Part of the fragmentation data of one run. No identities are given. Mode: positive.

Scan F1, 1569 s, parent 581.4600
237.1365 (1), 270.2398 (94), 271.2444 (68), 272.2106 (2), 281.0833 (2), 282.0994 (1), 337.1633 (6), 338.1587 (5), 371.0194 (11), 469.1999 (1), 524.5029 (1), 525.2771 (17), 562.4573 (8), 563.4504 (39), 564.3222 (2), 581.4617 (100)

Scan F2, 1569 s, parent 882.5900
184.0325 (9), 283.0419 (17), 287.0117 (13), 577.6462 (6), 600.4877 (8), 603.5895 (11), 621.5258 (6), 622.4990 (40), 623.5792 (19), 625.6878 (11), 627.5682 (9), 658.5923 (8), 822.6256 (11), 826.4822 (6), 846.5878 (15), 854.6609 (18), 864.5173 (100), 865.4174 (26)

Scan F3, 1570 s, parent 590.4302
251.2040 (6), 265.2505 (7), 303.2219 (17), 313.2979 (7), 314.2533 (22), 327.3363 (6), 328.3363 (8), 419.2721 (6), 420.2462 (17), 475.2616 (14), 476.2829 (58), 530.3748 (8), 534.3821 (10), 544.4572 (10), 554.3721 (5), 555.3373 (8), 572.4241 (31), 573.3788 (100)

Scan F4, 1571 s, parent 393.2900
113.1062 (26), 114.1228 (14), 149.0059 (37), 150.0072 (37), 150.9904 (24), 167.0040 (10), 168.0573 (8), 169.1211 (6), 261.2615 (6), 262.1980 (13), 263.1842 (19), 279.1181 (9), 280.1330 (36), 281.1598 (73), 319.3031 (6), 337.2154 (100), 349.1842 (23), 375.3003 (46)

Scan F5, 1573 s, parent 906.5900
646.5237 (19), 721.5178 (15), 755.7220 (14), 763.4960 (15), 785.6285 (15), 815.5066 (15), 846.6993 (29), 848.6387 (18), 850.3441 (21), 860.7579 (32), 870.7443 (21), 871.5943 (13), 874.6901 (17), 877.6511 (22), 888.6006 (100), 889.6776 (90), 894.2360 (22), 900.6440 (15)

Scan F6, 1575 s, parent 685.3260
341.1127 (1), 385.3899 (2), 429.0659 (5), 430.1342 (8), 459.3396 (2), 549.4888 (2), 550.4828 (6), 551.4799 (23), 597.1405 (2), 612.4282 (2), 622.2221 (11), 625.4922 (3), 629.3576 (3), 650.3613 (5), 655.5065 (6), 667.3319 (14), 668.2864 (100), 669.1280 (5)

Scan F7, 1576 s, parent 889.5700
269.1856 (3), 270.2637 (2), 341.2872 (3), 342.3550 (3), 343.2552 (5), 344.2299 (3), 345.3319 (1), 565.3860 (1), 585.3835 (1), 627.5603 (18), 628.5519 (30), 629.5516 (100), 630.5010 (2), 637.4180 (1), 853.6582 (2), 860.6854 (3), 871.5692 (10), 872.6406 (2)

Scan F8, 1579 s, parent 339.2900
83.0969 (11), 95.0974 (21), 97.0999 (10), 109.0860 (14), 111.0999 (8), 121.0990 (19), 123.0605 (11), 135.0838 (22), 149.0905 (15), 163.1156 (13), 165.1859 (9), 177.1485 (9), 247.2157 (58), 265.2421 (100), 283.1676 (34), 303.2853 (11), 321.3078 (47), 322.3321 (9)

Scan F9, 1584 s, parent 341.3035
81.1030 (14), 83.1011 (9), 95.0917 (19), 97.0960 (19), 109.0869 (16), 111.1060 (11), 123.0955 (15), 137.1054 (10), 164.1022 (5), 165.1458 (5), 177.0969 (9), 249.2330 (11), 265.2538 (7), 266.2495 (6), 267.2464 (38), 284.1694 (49), 285.2280 (100), 323.2690 (7)

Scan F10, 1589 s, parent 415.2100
91.0350 (3), 117.0390 (1), 119.0207 (100), 126.9699 (8), 132.9977 (6), 144.9883 (1), 150.9989 (2), 247.0272 (3), 257.1137 (3), 259.0467 (2), 277.0413 (8), 279.0697 (4), 295.0632 (28), 299.1602 (17), 313.1968 (4), 341.1891 (2), 359.2058 (16), 397.1620 (7)

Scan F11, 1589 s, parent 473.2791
185.1526 (2), 211.0511 (4), 298.3102 (1), 305.0923 (10), 327.2278 (3), 361.1548 (52), 373.2691 (5), 417.2167 (100), 427.3161 (15), 435.2802 (3), 473.2798 (7)

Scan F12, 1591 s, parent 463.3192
196.9625 (2), 290.1495 (1), 337.1297 (2), 341.3050 (1), 355.1729 (1), 363.2381 (1), 389.2407 (1), 390.2734 (1), 407.2298 (9), 417.4177 (1), 425.2739 (5), 427.3568 (2), 435.3165 (3), 444.4851 (1), 445.3641 (17), 446.2574 (3), 448.3651 (2), 463.3129 (100)

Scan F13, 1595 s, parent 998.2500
339.9818 (6), 340.9882 (2), 341.9929 (4), 596.3004 (2), 622.2341 (58), 623.2770 (28), 624.2269 (100), 625.0956 (2), 640.2528 (9), 641.2303 (5), 642.2138 (15), 981.1402 (14)

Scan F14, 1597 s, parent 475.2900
91.0566 (2), 95.0848 (2), 127.8286 (1), 136.9999 (2), 155.0096 (4), 211.0366 (2), 251.0453 (8), 269.0925 (4), 281.1517 (2), 307.1079 (53), 325.1531 (2), 338.2231 (6), 339.2881 (2), 343.8074 (1), 363.1698 (100), 419.2310 (35), 429.3164 (2), 475.2884 (3)

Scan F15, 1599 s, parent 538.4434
240.1555 (1), 244.2542 (1), 270.2227 (40), 271.2417 (4), 283.2967 (1), 288.2328 (8), 295.1311 (7), 296.1557 (1), 338.2595 (1), 356.2043 (4), 357.2776 (1), 412.3362 (1), 520.4220 (67), 521.4121 (27), 538.4364 (100)

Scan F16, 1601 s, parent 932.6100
286.9966 (90), 287.9853 (16), 527.3355 (12), 627.6272 (29), 668.6317 (18), 672.7176 (22), 691.4838 (11), 729.5417 (26), 747.4949 (29), 785.6125 (13), 831.6771 (16), 896.6323 (10), 897.5954 (14), 903.6658 (36), 914.6754 (98), 915.6805 (26), 918.0814 (10), 932.6052 (100)

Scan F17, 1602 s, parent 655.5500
157.0057 (29), 159.0325 (34), 171.0176 (35), 173.0311 (30), 185.0588 (33), 201.0840 (38), 213.0663 (35), 267.1731 (35), 268.1780 (32), 341.2579 (87), 342.2407 (91), 369.2320 (76), 370.2256 (100), 371.2363 (28), 521.3497 (41), 599.3278 (37), 637.5074 (43), 638.2977 (33)

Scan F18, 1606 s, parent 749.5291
184.0051 (100), 185.0381 (8), 253.1245 (18), 364.2529 (5), 377.3160 (5), 392.3331 (5), 534.4041 (9), 564.5008 (52), 577.5097 (7), 617.5269 (6), 632.5776 (9), 651.5971 (11), 660.4479 (12), 661.5530 (14), 713.4260 (17), 719.3950 (87), 731.5460 (69), 732.5744 (11)

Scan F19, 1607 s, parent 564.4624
184.0138 (3), 219.1169 (2), 265.1339 (2), 270.2408 (100), 271.2130 (3), 277.1844 (2), 304.2665 (7), 305.2332 (3), 321.1572 (24), 382.3085 (2), 392.2934 (3), 421.1268 (2), 423.3756 (2), 487.4662 (2), 508.4234 (5), 528.4083 (2), 546.4508 (71), 547.3675 (12)

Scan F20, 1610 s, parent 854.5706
183.9910 (35), 259.1109 (22), 544.3558 (80), 545.3513 (7), 577.5963 (8), 579.6349 (9), 627.6341 (8), 628.6720 (11), 655.6465 (100), 669.6625 (21), 794.4902 (24), 796.6329 (6), 818.7009 (9), 819.5306 (9), 835.7022 (9), 836.5573 (74), 837.5314 (31), 843.5018 (7)

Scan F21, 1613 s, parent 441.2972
167.0963 (3), 207.1579 (2), 273.0559 (16), 311.1151 (17), 315.1156 (8), 325.1735 (2), 329.1208 (46), 339.2570 (3), 355.2009 (2), 357.1973 (6), 367.1975 (20), 384.3427 (2), 385.1898 (100), 385.8925 (4), 395.2759 (2), 405.2565 (1), 413.2008 (2), 423.2945 (15)

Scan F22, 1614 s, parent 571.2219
197.1192 (18), 311.2852 (1), 339.9763 (11), 515.2432 (6), 552.3555 (3), 554.1180 (100), 555.0360 (1), 562.7693 (2)

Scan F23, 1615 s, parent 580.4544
237.0692 (2), 266.3257 (1), 270.2482 (100), 271.2223 (3), 281.0995 (3), 337.1706 (10), 524.3771 (2), 525.1937 (1), 547.5596 (2), 562.4604 (29), 563.4342 (3)

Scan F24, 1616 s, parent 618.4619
261.2546 (11), 265.1921 (40), 266.2631 (10), 279.2329 (42), 280.1912 (14), 321.2879 (12), 335.3323 (22), 341.2705 (17), 342.2755 (35), 343.2963 (24), 489.3013 (9), 531.3401 (49), 543.5593 (18), 544.5704 (11), 562.3760 (9), 583.4636 (9), 600.4094 (100), 601.4126 (47)

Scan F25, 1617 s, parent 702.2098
183.9976 (60), 223.0557 (21), 286.2502 (21), 287.2561 (23), 339.2605 (16), 340.0759 (26), 355.0385 (29), 364.2279 (60), 371.0698 (62), 429.1476 (68), 445.1107 (94), 561.4119 (17), 646.3932 (18), 666.5144 (17), 667.2034 (86), 683.5177 (30), 684.5377 (100), 685.4846 (59)

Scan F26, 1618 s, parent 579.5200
237.0713 (2), 239.1517 (2), 240.1577 (2), 265.2014 (3), 266.2004 (4), 267.1943 (2), 270.2497 (100), 281.1001 (2), 322.2343 (1), 337.1606 (8), 487.3490 (3), 505.5755 (1), 523.3505 (3), 524.3474 (2), 561.4071 (3), 562.4285 (35), 563.1115 (2)

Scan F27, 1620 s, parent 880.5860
184.0568 (20), 283.0748 (9), 570.3377 (57), 599.4183 (6), 604.5225 (6), 621.4901 (40), 622.6216 (8), 625.5429 (7), 681.7793 (9), 695.6270 (11), 782.6000 (9), 793.5177 (33), 794.4926 (21), 820.2624 (9), 844.5178 (8), 845.5228 (11), 862.5333 (100), 863.5587 (36)

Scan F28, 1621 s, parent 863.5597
184.0673 (5), 510.3890 (13), 511.4314 (22), 539.3135 (9), 603.5768 (29), 611.4208 (4), 649.5334 (6), 651.8442 (5), 652.5596 (21), 677.5678 (6), 678.5814 (100), 803.6999 (3), 817.6841 (3), 819.6752 (7), 827.6935 (4), 834.5607 (5), 845.6558 (45), 846.6641 (7)

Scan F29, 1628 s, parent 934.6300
283.0085 (15), 286.9675 (9), 629.4457 (5), 652.5406 (5), 654.7999 (12), 659.3607 (4), 673.4890 (17), 674.5035 (100), 675.6407 (6), 676.5907 (6), 692.5961 (7), 709.5611 (5), 774.4274 (5), 847.6283 (4), 878.4852 (6), 905.7341 (8), 916.6143 (31), 917.5201 (5)

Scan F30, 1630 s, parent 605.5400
135.0638 (10), 247.1855 (20), 263.1811 (10), 264.1849 (10), 265.1985 (100), 266.2017 (40), 267.2024 (35), 319.2340 (13), 320.2202 (15), 321.2497 (21), 322.2504 (10), 341.2770 (29), 342.2768 (46), 343.2860 (21), 530.5232 (14), 531.5068 (18), 549.3838 (14), 587.4231 (17)

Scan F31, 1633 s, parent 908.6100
283.0159 (25), 287.0344 (10), 626.8022 (8), 628.6292 (21), 647.6111 (18), 648.5813 (100), 649.5385 (20), 650.4725 (55), 651.1097 (7), 712.6118 (9), 819.6176 (7), 872.5543 (8), 873.8145 (7), 879.6296 (51), 884.1588 (7), 890.5933 (61), 891.6882 (30), 896.6852 (7)

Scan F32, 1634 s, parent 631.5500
145.0372 (10), 163.0867 (19), 175.0908 (10), 189.1070 (11), 267.2143 (20), 268.2245 (20), 271.2102 (15), 272.2012 (15), 289.2164 (22), 290.2144 (25), 328.2230 (11), 341.2836 (15), 342.2714 (18), 345.2617 (70), 346.2507 (100), 347.2501 (21), 556.5485 (21), 631.5502 (98)

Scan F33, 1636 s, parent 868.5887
184.0419 (13), 361.2218 (5), 454.3835 (19), 508.4723 (6), 564.2855 (12), 584.2248 (8), 600.4756 (4), 627.6717 (5), 628.5974 (6), 683.6175 (33), 770.5692 (7), 781.4677 (6), 809.6517 (7), 832.6245 (17), 833.5552 (5), 850.5644 (100), 851.3925 (16), 860.3652 (4)

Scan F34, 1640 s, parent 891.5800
345.2606 (3), 346.3427 (3), 606.4578 (3), 607.2238 (5), 629.5659 (21), 630.5773 (25), 631.5717 (100), 651.5112 (3), 695.6037 (3), 705.2763 (3), 706.6646 (5), 831.6931 (5), 847.7683 (4), 855.6027 (4), 856.5980 (4), 862.6167 (10), 873.5687 (31), 874.6030 (8)

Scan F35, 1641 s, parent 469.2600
399.1646 (44), 413.2229 (3), 433.2619 (100), 433.9525 (4), 451.3253 (3), 452.4476 (1)

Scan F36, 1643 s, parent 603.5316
135.0566 (5), 149.0714 (4), 151.0515 (3), 163.1136 (4), 245.1939 (8), 247.2090 (9), 263.2022 (15), 265.2186 (51), 267.2359 (9), 313.2348 (9), 319.2472 (20), 321.2747 (13), 339.2708 (6), 341.3011 (100), 529.4945 (15), 547.4985 (6), 585.5334 (3), 603.5393 (95)

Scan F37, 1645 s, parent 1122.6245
289.1247 (11), 475.2374 (2), 493.2276 (2), 573.3070 (15), 609.2991 (3), 741.4092 (4), 759.3578 (8), 777.4907 (1), 817.5013 (2), 857.4338 (100), 858.5475 (2), 873.4196 (4), 891.4235 (3), 909.3952 (7), 989.4987 (11), 1007.5259 (7), 1104.5051 (2), 1105.6088 (21)

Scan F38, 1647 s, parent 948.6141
302.9499 (12), 581.2875 (9), 627.8613 (10), 629.6611 (100), 679.2665 (10), 688.5604 (11), 719.6763 (8), 783.5674 (10), 801.5516 (12), 819.5292 (31), 875.6215 (13), 886.6252 (11), 892.6383 (15), 902.8520 (15), 913.5327 (25), 930.5604 (97), 931.6356 (57), 936.4164 (10)

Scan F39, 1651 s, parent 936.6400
283.0390 (7), 528.3147 (7), 639.3637 (5), 675.5255 (5), 676.5938 (37), 694.3720 (16), 695.3047 (25), 732.4270 (14), 733.4122 (28), 749.4470 (12), 750.4147 (56), 751.3784 (100), 789.5011 (14), 806.3665 (10), 807.3851 (27), 845.5168 (10), 863.2875 (8), 901.6010 (17)

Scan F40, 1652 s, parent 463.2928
184.0755 (1), 196.9717 (4), 363.1931 (84), 403.4062 (1), 407.2572 (8), 425.4131 (2), 427.2973 (100), 428.3203 (2), 433.2773 (10), 435.3405 (1), 445.3071 (22), 446.2847 (3)

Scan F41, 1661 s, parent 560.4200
218.1235 (6), 239.1200 (7), 251.1263 (15), 291.1826 (6), 397.2594 (5), 417.2830 (13), 473.3349 (6), 500.3750 (15), 501.4287 (7), 504.4161 (75), 514.2727 (14), 522.4131 (13), 524.4751 (18), 525.3535 (10), 530.4333 (6), 542.3904 (100), 543.4124 (47), 560.4277 (42)

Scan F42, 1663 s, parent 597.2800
239.1566 (21), 240.1857 (7), 241.1902 (7), 270.2456 (2), 311.1727 (1), 313.2633 (3), 321.9612 (6), 322.9656 (5), 323.9289 (14), 489.3104 (1), 505.4259 (1), 536.5819 (1), 541.2758 (8), 550.4470 (2), 551.4426 (3), 578.7053 (5), 579.5618 (21), 580.2384 (100)

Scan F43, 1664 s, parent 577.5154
135.0409 (4), 137.0347 (3), 149.0331 (3), 151.0643 (3), 165.0955 (3), 219.2521 (3), 237.1813 (7), 239.1729 (21), 247.1920 (10), 265.1976 (39), 267.2218 (3), 313.2475 (3), 321.2481 (11), 341.2729 (4), 503.4713 (8), 521.2935 (6), 559.3894 (3), 577.5207 (100)

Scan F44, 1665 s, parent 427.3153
297.2315 (1), 301.2183 (1), 315.2103 (1), 324.2571 (1), 327.2195 (93), 328.2451 (2), 345.2141 (7), 353.2662 (1), 370.2553 (1), 371.2245 (13), 381.3240 (1), 397.2802 (15), 398.1578 (1), 399.2176 (1), 408.3706 (2), 409.3144 (23), 410.3273 (2), 427.3110 (100)

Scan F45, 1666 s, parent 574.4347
319.1054 (100), 361.2703 (10), 375.1052 (60), 411.3515 (8), 427.2750 (16), 441.3560 (11), 445.2607 (17), 455.3347 (18), 500.4262 (17), 501.3556 (16), 514.4252 (8), 517.4661 (10), 518.3164 (45), 538.3322 (9), 539.3290 (9), 556.4393 (61), 557.3463 (28), 565.6599 (9)

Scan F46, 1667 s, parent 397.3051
119.0379 (9), 243.1315 (3), 245.1050 (4), 249.1815 (2), 263.1864 (3), 267.2469 (2), 271.1086 (9), 285.1307 (7), 315.1813 (5), 327.1951 (100), 328.1076 (2), 331.3399 (2), 339.1982 (2), 341.2217 (38), 351.2524 (2), 355.3139 (1), 361.2474 (1), 379.2648 (15)

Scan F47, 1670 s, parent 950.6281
487.2776 (1), 527.3406 (2), 543.2858 (2), 597.1925 (5), 599.3607 (2), 635.3391 (2), 653.2642 (26), 690.5596 (1), 691.3578 (8), 709.3020 (82), 747.3928 (18), 765.3550 (100), 766.3807 (2), 803.4709 (7), 821.3568 (12), 859.6128 (4), 877.4604 (2), 932.6294 (1)

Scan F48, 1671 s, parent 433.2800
98.9839 (1), 265.0613 (2), 281.1267 (1), 315.2276 (4), 321.1240 (6), 327.2279 (10), 351.2050 (2), 363.2044 (39), 376.1739 (1), 377.1858 (7), 377.2575 (1), 397.3059 (49), 433.2823 (100)

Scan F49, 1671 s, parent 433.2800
281.1961 (1), 311.3595 (1), 321.0101 (4), 322.9013 (3), 327.2425 (1), 351.2174 (3), 363.1924 (98), 364.1581 (5), 375.2191 (1), 376.1732 (2), 377.1481 (100), 377.7639 (6), 397.3134 (52), 398.3346 (4), 414.3979 (1), 415.3008 (10), 416.2605 (4)

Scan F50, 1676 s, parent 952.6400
653.4229 (5), 654.3751 (15), 655.3232 (23), 691.7837 (5), 692.5254 (16), 693.4921 (5), 709.3673 (16), 710.3359 (56), 711.3514 (76), 748.4284 (13), 749.4376 (22), 765.4536 (11), 766.5036 (54), 767.4224 (100), 805.5305 (10), 823.5580 (16), 861.6063 (6), 934.5747 (11)

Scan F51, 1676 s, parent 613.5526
157.0389 (9), 169.0967 (8), 171.0544 (10), 199.0704 (11), 201.1139 (12), 203.0999 (33), 253.2711 (14), 269.1735 (100), 271.2132 (15), 287.1872 (32), 291.2430 (10), 309.2396 (21), 327.2530 (66), 343.2034 (9), 381.2970 (16), 557.3016 (22), 595.4169 (23), 596.2227 (12)

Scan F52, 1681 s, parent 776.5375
184.0218 (3), 577.5469 (20), 591.5528 (100), 592.4927 (2), 758.5870 (28)

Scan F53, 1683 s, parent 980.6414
259.1742 (10), 583.5347 (7), 637.5364 (18), 639.4683 (21), 691.3954 (6), 720.4650 (12), 747.3752 (11), 785.5482 (35), 803.4858 (43), 841.5664 (100), 859.5688 (38), 897.6052 (92), 915.7236 (20), 916.6450 (9), 924.7388 (6), 931.6721 (11), 962.6539 (27), 963.7012 (10)

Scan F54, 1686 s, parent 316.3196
88.1150 (1), 160.1745 (1), 173.1786 (1), 178.1427 (1), 203.2168 (1), 218.2174 (1), 232.1740 (1), 259.2024 (1), 260.2244 (6), 261.1320 (1), 270.3100 (9), 274.2743 (1), 280.3122 (2), 287.3492 (3), 288.3205 (4), 298.2881 (23), 299.2548 (1), 316.3172 (100)

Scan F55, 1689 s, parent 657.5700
201.1078 (23), 203.1441 (37), 204.1139 (22), 215.1277 (21), 267.2063 (22), 268.2038 (19), 297.2129 (18), 298.2222 (20), 315.2215 (17), 341.2918 (52), 342.2773 (63), 343.2690 (19), 371.2710 (62), 372.2726 (100), 373.2666 (25), 582.5572 (17), 639.5262 (21), 657.5793 (93)

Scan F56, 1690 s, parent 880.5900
184.0703 (11), 283.0554 (7), 579.6359 (6), 605.6434 (41), 607.7838 (8), 621.5292 (36), 624.2946 (4), 681.6324 (7), 793.5714 (12), 820.5891 (8), 834.5162 (5), 844.7280 (8), 845.6877 (12), 851.5412 (5), 862.5415 (100), 863.6343 (20), 864.5764 (5), 870.5527 (5)

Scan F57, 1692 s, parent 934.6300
527.3008 (7), 583.3951 (4), 637.3000 (6), 639.4407 (3), 674.5323 (6), 675.4479 (6), 693.2917 (30), 731.4090 (26), 749.3345 (100), 750.1959 (3), 787.4766 (12), 804.8345 (5), 805.4789 (20), 843.5303 (9), 861.4359 (7), 899.6002 (14), 916.5806 (4), 917.6116 (2)

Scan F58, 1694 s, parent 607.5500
135.0429 (10), 184.0057 (14), 247.2057 (18), 248.1906 (20), 249.1914 (12), 265.1971 (96), 266.1986 (100), 267.2064 (61), 268.2202 (40), 293.2209 (9), 294.2118 (13), 321.2243 (22), 322.2408 (31), 323.2471 (13), 532.5250 (28), 533.5331 (18), 551.3602 (32), 589.4590 (63)

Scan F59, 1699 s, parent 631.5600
247.2067 (3), 265.2279 (14), 271.2093 (6), 272.2254 (8), 275.2323 (3), 290.2184 (3), 293.2577 (16), 321.2335 (4), 341.2945 (70), 342.2937 (100), 343.2911 (38), 345.2610 (7), 346.2600 (10), 347.2627 (3), 349.2975 (9), 557.5537 (7), 575.4432 (4), 613.4854 (6)

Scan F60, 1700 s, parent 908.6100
283.0522 (24), 626.5811 (24), 630.6838 (12), 647.5794 (17), 648.5190 (100), 649.5948 (19), 650.5500 (18), 651.4193 (11), 652.5297 (15), 653.5992 (17), 683.4979 (19), 712.6663 (13), 848.6619 (11), 849.5807 (16), 872.4802 (19), 879.5883 (76), 890.5640 (93), 891.5502 (37)

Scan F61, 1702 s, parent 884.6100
184.1008 (8), 282.9720 (27), 508.4952 (19), 510.3027 (8), 603.5116 (18), 605.6377 (10), 624.5029 (26), 625.5207 (20), 627.6350 (7), 671.4979 (8), 699.5140 (9), 769.4289 (10), 797.6467 (7), 848.5209 (16), 849.4800 (8), 855.8333 (8), 866.5908 (100), 867.5558 (10)

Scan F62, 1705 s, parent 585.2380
211.1318 (25), 339.9644 (17), 529.3146 (2), 566.6794 (2), 568.1219 (100), 568.8757 (2)

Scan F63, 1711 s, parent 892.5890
483.2410 (7), 501.2002 (32), 539.2676 (10), 557.2446 (33), 595.3478 (5), 632.6180 (5), 633.3402 (8), 651.3281 (26), 689.3502 (23), 707.3154 (86), 745.5026 (52), 763.3865 (100), 801.4896 (19), 818.5610 (4), 819.5121 (43), 857.6017 (17), 874.6298 (13), 875.5534 (5)

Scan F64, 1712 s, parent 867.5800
184.0916 (12), 385.2855 (6), 606.6252 (9), 607.5928 (15), 627.4726 (7), 655.6141 (7), 656.5713 (53), 682.6046 (25), 689.4492 (8), 729.5812 (11), 769.5537 (23), 808.4786 (6), 821.9564 (6), 833.0820 (7), 838.5554 (7), 849.5839 (100), 850.6058 (16), 851.2079 (7)

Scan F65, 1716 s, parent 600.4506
203.1749 (4), 263.1672 (4), 269.1365 (6), 270.1448 (10), 271.2134 (3), 298.3064 (3), 313.2478 (100), 314.2359 (95), 344.2952 (3), 367.3186 (3), 387.4550 (4), 488.3892 (4), 543.2919 (8), 544.3668 (69), 554.4287 (4), 565.4632 (3), 582.3539 (26), 583.3415 (33)

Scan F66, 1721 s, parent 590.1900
247.1372 (4), 265.2907 (5), 273.2856 (5), 303.1681 (5), 313.3164 (4), 449.4366 (13), 515.4427 (4), 529.5076 (5), 530.5476 (10), 531.4822 (7), 533.3582 (5), 534.3198 (5), 554.4509 (5), 555.4131 (6), 571.4652 (16), 572.4832 (36), 573.3818 (100), 581.5906 (5)

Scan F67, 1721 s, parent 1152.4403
285.2972 (21), 286.3028 (23), 603.2951 (30), 606.5943 (100), 654.4796 (36), 768.5262 (30), 792.4670 (37), 823.7270 (22), 868.6241 (27), 939.3867 (33), 978.9135 (24), 1059.0492 (28), 1063.5165 (22), 1096.0991 (36), 1106.3907 (33), 1117.9678 (32), 1130.2572 (23), 1134.4622 (86)

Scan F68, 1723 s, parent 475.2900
109.1007 (2), 119.0851 (2), 144.8773 (1), 251.0455 (10), 270.2779 (11), 271.2831 (2), 291.1150 (3), 307.1079 (54), 329.1618 (1), 347.1762 (9), 348.1411 (2), 363.1699 (100), 385.2270 (3), 403.2026 (4), 404.2051 (19), 419.2319 (43), 460.2673 (50), 475.2917 (6)

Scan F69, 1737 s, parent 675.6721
90.9588 (2), 94.9927 (1), 97.1008 (2), 123.9847 (1), 124.9990 (3), 163.1105 (4), 178.1952 (1), 184.0725 (100), 185.0761 (30), 186.0770 (15), 199.9939 (2), 252.0475 (2), 254.7907 (2), 292.9498 (2), 324.7470 (2), 404.8985 (2), 574.1365 (1)

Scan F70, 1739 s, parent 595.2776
239.1815 (18), 321.9928 (45), 539.3864 (3), 576.8504 (3), 578.1965 (100)

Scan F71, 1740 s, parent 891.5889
282.9668 (6), 285.0266 (7), 507.2243 (7), 539.3197 (10), 583.4020 (9), 607.3392 (14), 609.5053 (8), 629.5776 (5), 630.6567 (12), 631.5623 (100), 706.6776 (48), 831.6335 (13), 845.5712 (11), 855.6774 (8), 856.6532 (13), 862.7519 (16), 873.5922 (55), 874.5797 (9)

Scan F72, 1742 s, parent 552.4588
195.0715 (1), 281.1069 (2), 298.2583 (15), 342.1363 (1), 496.2632 (1), 534.4399 (41), 535.4372 (2), 552.4526 (100)

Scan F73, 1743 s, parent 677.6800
184.0169 (13), 185.0435 (2), 303.2957 (2), 304.2337 (2), 321.2723 (7), 322.2545 (4), 323.2563 (2), 338.3046 (51), 339.3251 (100), 340.2544 (55), 340.9483 (2), 566.2458 (2), 603.4209 (2), 617.5211 (3), 621.3499 (7), 622.3351 (2), 659.4495 (3), 660.4252 (4)

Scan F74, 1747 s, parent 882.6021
283.0270 (29), 572.3044 (17), 607.7702 (14), 613.4844 (13), 622.4895 (49), 623.5059 (34), 627.6152 (30), 654.5113 (13), 683.7543 (30), 697.3568 (29), 741.4720 (17), 795.4269 (39), 796.4651 (13), 836.5123 (19), 846.6848 (35), 854.9661 (21), 864.5296 (100), 865.4865 (40)

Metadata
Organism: Homo sapiens
Instrument: LTQ Orbitrap Velos
Preparation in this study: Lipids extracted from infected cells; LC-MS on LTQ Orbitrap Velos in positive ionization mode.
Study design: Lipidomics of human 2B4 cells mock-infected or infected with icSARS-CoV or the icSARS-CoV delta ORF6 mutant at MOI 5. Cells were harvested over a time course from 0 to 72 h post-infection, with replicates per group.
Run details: material: cells; method: lipidomics, positive ionization, LTQ Orbitrap Velos; treatment: icSARS-CoV delta ORF6 mutant infection; dose: MOI 5; strain: 2B4; time: 60 h post-infection
Title: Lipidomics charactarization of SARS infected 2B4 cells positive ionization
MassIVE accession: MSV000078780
